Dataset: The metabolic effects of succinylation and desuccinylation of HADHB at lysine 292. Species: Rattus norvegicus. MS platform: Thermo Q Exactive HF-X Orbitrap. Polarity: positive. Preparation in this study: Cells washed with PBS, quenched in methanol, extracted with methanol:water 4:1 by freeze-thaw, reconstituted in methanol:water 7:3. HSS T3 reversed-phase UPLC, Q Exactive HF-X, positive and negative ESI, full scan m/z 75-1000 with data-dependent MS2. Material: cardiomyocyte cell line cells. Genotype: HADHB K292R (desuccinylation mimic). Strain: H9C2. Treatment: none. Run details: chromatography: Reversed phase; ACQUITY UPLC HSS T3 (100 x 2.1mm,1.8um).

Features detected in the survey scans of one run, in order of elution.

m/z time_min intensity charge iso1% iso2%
835.3574 3.83 1.6e6 - - -
663.0614 3.83 1.3e6 - - -
690.6205 3.83 1.1e6 3 97 -
535.2936 3.83 8.3e5 - - -
202.9696 3.83 8.0e5 - - -
684.1981 3.83 7.3e5 - - -
217.1801 3.83 7.1e5 - - -
137.5297 3.83 6.2e5 - - -
80.0500 3.84 9.1e6 - - -
575.2876 3.84 1.4e6 - - -
470.1100 3.84 1.4e6 - - -
611.8167 3.84 1.3e6 2 66 -
662.8120 3.84 1.2e6 2 102 -
290.1430 3.86 2.2e6 - - -
144.0806 3.86 6.3e5 - - -
339.0931 3.87 1.7e6 - - -
307.0826 3.87 6.3e5 - - -
468.0917 3.88 1.3e6 - - -
386.2739 3.88 1.0e6 - - -
165.0911 3.90 8.2e5 - - -
153.0912 3.91 2.0e6 - - -
187.0456 3.91 2.0e6 - - -
193.0840 3.91 6.2e5 - - -
111.0807 3.92 3.7e6 - - -
273.1679 3.92 3.4e6 - - -
251.1861 3.92 2.7e6 - - -
128.1075 3.92 2.7e6 - - -
271.1515 3.92 1.1e6 - - -
213.1483 3.92 7.9e5 - - -
695.2917 3.92 7.8e5 - - -
312.8584 3.95 1.1e6 - - -
331.1091 3.95 8.9e5 - - -
282.1906 3.95 7.9e5 - - -
520.2294 3.95 7.2e5 - - -
417.5331 3.95 6.1e5 - - -
360.2021 3.96 1.2e6 - - -
287.1472 3.96 1.0e6 - - -
873.9412 3.96 8.9e5 - - -
496.1763 3.96 6.7e5 - - -
472.1736 3.97 2.0e6 - - -
434.1952 3.97 1.3e6 - - -
83.0551 3.97 8.6e5 - - -
612.1815 3.97 7.6e5 - - -
131.0856 3.98 1.5e6 - - -
430.3020 3.98 8.8e5 - - -
835.2014 4.00 4.3e6 - - -
630.3573 4.01 1.1e6 2 71 -
788.8145 4.01 9.8e5 - - -
83.0667 4.01 9.4e5 - - -
187.0841 4.01 7.8e5 - - -
669.3344 4.01 6.3e5 - - -
315.1081 4.02 5.6e6 1 17 -
271.1157 4.02 1.6e6 - - -
251.1261 4.02 1.3e6 - - -
246.1704 4.02 1.0e6 - - -
690.4655 4.02 7.5e5 - - -
80.0500 4.03 9.4e6 - - -
239.0895 4.03 4.3e6 - - -
732.7885 4.03 3.3e6 - - -
732.5923 4.03 2.5e6 - - -
211.1332 4.03 2.3e6 - - -
107.0858 4.03 2.0e6 - - -
732.3879 4.03 1.7e6 - - -
234.1336 4.03 1.2e6 - - -
380.2173 4.03 1.0e6 - - -
295.2114 4.03 8.4e5 - - -
149.0962 4.03 7.0e5 - - -
83.0500 4.03 6.3e5 - - -
299.1491 4.05 5.4e6 1 17 -
217.1063 4.05 4.8e6 - - -
135.0808 4.05 4.2e6 - - -
321.1308 4.05 2.5e6 - - -
835.3025 4.05 2.5e6 - - -
114.0736 4.05 9.5e5 - - -
165.0762 4.05 8.9e5 - - -
882.8893 4.06 3.3e6 1 38 -
732.9838 4.06 2.0e6 - - -
147.0308 4.06 1.0e6 - - -
835.0956 4.07 2.5e6 - - -
229.2276 4.07 2.1e6 - - -
193.1228 4.07 7.9e5 - - -
174.1856 4.08 1.5e6 - - -
537.1657 4.08 8.7e5 - - -
229.1429 4.08 8.0e5 - - -
793.5431 4.10 2.3e6 - - -
548.7962 4.10 2.2e6 - - -
880.8825 4.10 1.8e6 - - -
934.2949 4.10 1.1e6 - - -
137.5295 4.10 8.4e5 - - -
302.9876 4.11 8.8e6 1 15 -
234.9990 4.11 5.3e6 - - -
287.1132 4.11 2.6e6 - - -
201.0060 4.11 1.8e6 - - -
177.0118 4.11 1.7e6 - - -
256.1342 4.11 1.6e6 - - -
468.1456 4.11 1.5e6 - - -
731.0572 4.11 1.2e6 - - -
282.1475 4.11 1.0e6 - - -
548.5437 4.12 4.9e6 - - -
208.9922 4.12 1.8e6 - - -
209.9920 4.12 1.4e6 - - -
247.1107 4.12 9.9e5 - - -
164.0667 4.12 8.1e5 - - -
209.1536 4.12 6.0e5 - - -
149.0453 4.13 8.5e6 - - -
167.0554 4.13 4.9e6 - - -
192.0508 4.13 3.7e6 - - -
191.0552 4.13 3.0e6 - - -
548.2960 4.13 2.9e6 - - -
242.0578 4.13 1.6e6 - - -
659.7442 4.13 1.4e6 - - -
154.0423 4.13 8.2e5 - - -
150.0912 4.13 8.1e5 - - -
193.9733 4.13 6.7e5 - - -
197.1178 4.15 5.1e6 - - -
189.1124 4.15 1.4e6 - - -
326.2161 4.15 1.3e6 - - -
152.9947 4.15 7.4e5 - - -
356.2643 4.16 1.2e6 - - -
241.2034 4.16 1.1e6 - - -
284.0571 4.16 1.1e6 - - -
339.2371 4.16 8.8e5 - - -
313.1617 4.17 1.9e6 - - -
329.1578 4.17 1.7e6 - - -
410.1413 4.17 1.6e6 - - -
178.1028 4.17 1.5e6 - - -
179.1069 4.17 1.4e6 - - -
262.2369 4.17 1.4e6 - - -
544.1427 4.17 1.2e6 - - -
132.0771 4.17 7.6e5 - - -
793.4483 4.18 2.4e6 - - -
140.0685 4.18 1.9e6 - - -
562.7999 4.18 1.1e6 - - -
264.0473 4.20 3.0e6 - - -
248.0762 4.20 1.8e6 - - -
172.0397 4.20 1.4e6 - - -
268.0435 4.20 1.0e6 - - -
113.0964 4.20 9.4e5 - - -
124.0395 4.20 6.8e5 - - -
363.2276 4.20 6.6e5 - - -
234.2068 4.21 2.8e6 - - -
488.1529 4.21 2.4e6 - - -
110.0651 4.21 2.3e6 - - -
889.9046 4.21 1.5e6 2 103 -
128.0757 4.21 1.3e6 - - -
201.0889 4.21 1.1e6 - - -
255.1587 4.21 1.0e6 - - -
166.0321 4.21 1.0e6 - - -
456.1275 4.22 2.5e6 1 26 -
266.0479 4.22 2.3e6 - - -
216.1956 4.22 1.6e6 - - -
659.8988 4.22 1.4e6 - - -
239.1632 4.22 7.0e5 - - -
180.1592 4.23 8.3e6 - - -
107.0708 4.23 5.1e6 - - -
89.0602 4.23 2.5e6 - - -
192.1022 4.23 2.1e6 - - -
83.0862 4.23 7.0e5 - - -
215.1264 4.23 6.6e5 - - -
89.0795 4.23 6.2e5 - - -
881.6605 4.25 3.3e6 - - -
186.1181 4.25 2.1e6 - - -
882.5465 4.25 1.6e6 - - -
121.0285 4.25 7.8e5 - - -
929.8654 4.26 1.1e6 - - -
129.0546 4.26 7.7e5 - - -
96.0449 4.26 7.2e5 - - -
290.1429 4.27 4.2e6 - - -
304.1575 4.27 2.0e6 - - -
933.4663 4.27 2.0e6 - - -
400.2911 4.27 1.2e6 - - -
165.1276 4.27 8.7e5 - - -
199.0948 4.27 7.4e5 - - -
251.0472 4.27 6.5e5 - - -
157.1222 4.27 6.2e5 - - -
238.0903 4.28 3.3e6 - - -
991.5526 4.28 2.1e6 - - -
793.0311 4.28 2.0e6 - - -
278.9892 4.28 1.8e6 - - -
119.0494 4.28 1.1e6 - - -
684.1980 4.28 8.4e5 - - -
792.6304 4.30 3.8e6 - - -
183.1381 4.30 9.0e5 - - -
433.2408 4.30 8.5e5 - - -
223.1314 4.30 7.3e5 - - -
370.2426 4.30 6.9e5 - - -
115.0949 4.31 7.1e5 - - -
225.0425 4.32 3.5e6 - - -
792.8220 4.32 2.7e6 - - -
305.2223 4.32 2.0e6 - - -
172.9568 4.32 8.0e5 - - -
123.0495 4.32 7.9e5 - - -
98.0606 4.32 7.0e5 - - -
933.6358 4.33 2.6e6 - - -
163.1121 4.33 9.7e5 - - -
257.1360 4.35 1.1e6 - - -
182.0315 4.35 9.2e5 - - -
209.0380 4.36 2.1e6 - - -
112.0508 4.36 7.2e5 - - -
213.1484 4.36 7.0e5 - - -
